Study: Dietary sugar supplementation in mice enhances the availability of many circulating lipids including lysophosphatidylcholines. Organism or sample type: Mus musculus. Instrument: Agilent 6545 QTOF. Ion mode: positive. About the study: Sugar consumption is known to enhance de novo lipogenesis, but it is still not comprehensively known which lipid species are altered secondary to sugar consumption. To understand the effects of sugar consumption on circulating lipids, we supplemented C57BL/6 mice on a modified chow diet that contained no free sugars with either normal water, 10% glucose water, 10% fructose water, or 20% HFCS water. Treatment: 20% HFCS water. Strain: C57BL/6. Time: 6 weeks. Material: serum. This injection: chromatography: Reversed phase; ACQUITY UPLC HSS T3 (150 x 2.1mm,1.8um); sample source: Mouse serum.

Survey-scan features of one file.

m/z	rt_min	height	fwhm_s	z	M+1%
468.3	3.28	5.2e3	7	1	26
493.4	3.28	4.5e3	10	-	-
455.3	3.28	3.9e3	11	1	20
892.5	3.30	4.9e4	10	1	43
518.3	3.31	5.5e3	7	1	30
449.3	3.31	3.5e3	10	-	-
471.3	3.31	4.2e3	10	-	-
494.3	3.33	7.8e3	8	1	28
880.6	3.33	3.5e3	10	1	46
848.5	3.34	5.5e4	10	1	42
427.3	3.37	2.8e3	9	-	-
836.6	3.39	4.9e3	9	1	44
804.5	3.40	5.4e4	10	1	39
760.5	3.46	4.8e4	9	1	37
792.6	3.46	7.5e3	10	1	39
568.3	3.47	4.6e4	7	1	26
748.5	3.51	1.2e4	9	1	32
717.4	3.51	1.2e4	11	-	-
716.4	3.56	3.4e4	10	-	-
704.5	3.56	1.5e4	9	1	31
718.4	3.56	2.9e3	11	-	-
494.3	3.60	7.5e4	8	1	21
672.4	3.60	2.6e4	9	1	36
660.5	3.61	1.8e4	9	1	31
569.3	3.64	8.1e4	2	-	-
616.5	3.65	1.9e4	4	1	29
628.4	3.65	1.5e4	9	1	35
544.3	3.66	5.7e4	7	1	23
515.4	3.66	1.5e4	14	1	29
501.4	3.67	1.3e4	12	1	31
314.3	3.68	4.4e3	10	1	27
616.5	3.69	2.0e4	5	1	27
568.3	3.70	3.3e5	8	1	32
184.1	3.71	5.3e3	11	1	8
572.4	3.74	1.9e4	8	1	29
584.4	3.74	7.5e3	10	1	32
520.3	3.76	8.2e4	7	1	21
528.4	3.80	1.8e4	5	-	-
540.3	3.83	3.0e3	11	-	-
528.4	3.84	2.0e4	3	1	24
616.2	3.85	1.7e4	11	1	37
526.3	3.85	3.4e3	7	-	-
484.4	3.90	2.0e4	8	1	23
544.3	3.91	4.3e5	8	1	29
440.4	3.97	1.6e4	9	1	22
542.3	4.04	3.2e3	7	1	28
520.3	4.04	5.7e5	8	1	27
396.3	4.05	1.0e4	9	1	24
379.3	4.05	3.2e3	9	1	25
524.4	4.05	2.8e3	7	-	-
524.4	4.11	2.8e3	5	-	-
502.4	4.12	3.1e3	12	1	22
335.3	4.15	3.9e3	8	1	28
371.2	4.15	3.3e3	8	-	-
570.4	4.18	4.7e3	7	1	30
352.3	4.18	2.8e3	9	-	-
480.3	4.20	3.4e3	11	1	21
291.3	4.23	2.8e3	7	1	18
898.6	4.25	4.4e3	11	-	-
683.4	4.30	3.2e3	12	1	38
546.4	4.31	1.2e4	7	1	29
854.6	4.34	7.2e3	10	1	43
661.9	4.34	3.4e3	13	-	-
529.4	4.36	4.3e3	3	-	-
661.4	4.36	4.2e3	12	1	39
810.6	4.41	1.2e4	10	-	-
639.4	4.42	6.1e3	12	-	-
639.9	4.42	4.7e3	11	-	-
543.5	4.43	3.2e3	2	-	-
369.1	4.43	2.7e3	8	1	26
811.6	4.43	5.3e3	10	1	26
543.5	4.45	3.2e3	6	1	39
529.4	4.47	7.9e3	12	-	-
515.4	4.48	6.1e3	14	1	29
617.4	4.49	7.2e3	13	1	33
766.5	4.50	1.5e4	10	1	38
530.4	4.50	2.9e3	12	-	-
617.9	4.51	5.8e3	12	1	15
184.1	4.53	4.0e3	8	-	-
496.3	4.54	6.8e4	7	1	21
595.9	4.54	6.5e3	12	-	-
722.5	4.55	1.9e4	9	1	35
595.4	4.55	9.5e3	11	-	-
573.4	4.62	9.9e3	11	-	-
573.9	4.62	6.6e3	12	-	-
546.4	4.63	9.0e4	7	1	24
678.5	4.63	2.1e4	9	1	33
1128.7	4.63	4.5e3	11	1	72
369.2	4.65	4.8e3	9	1	25
590.3	4.66	9.5e3	9	-	-
576.3	4.67	5.6e4	9	1	31
506.3	4.67	1.0e4	9	1	32
249.1	4.67	4.4e3	9	1	21
489.2	4.68	4.7e4	9	1	25
551.8	4.68	6.5e3	11	1	12
591.4	4.68	3.8e3	10	1	28
600.5	4.68	3.3e3	15	1	36
1084.7	4.69	7.6e3	10	1	62
551.3	4.71	8.8e3	11	1	25
634.5	4.72	2.1e4	8	1	31
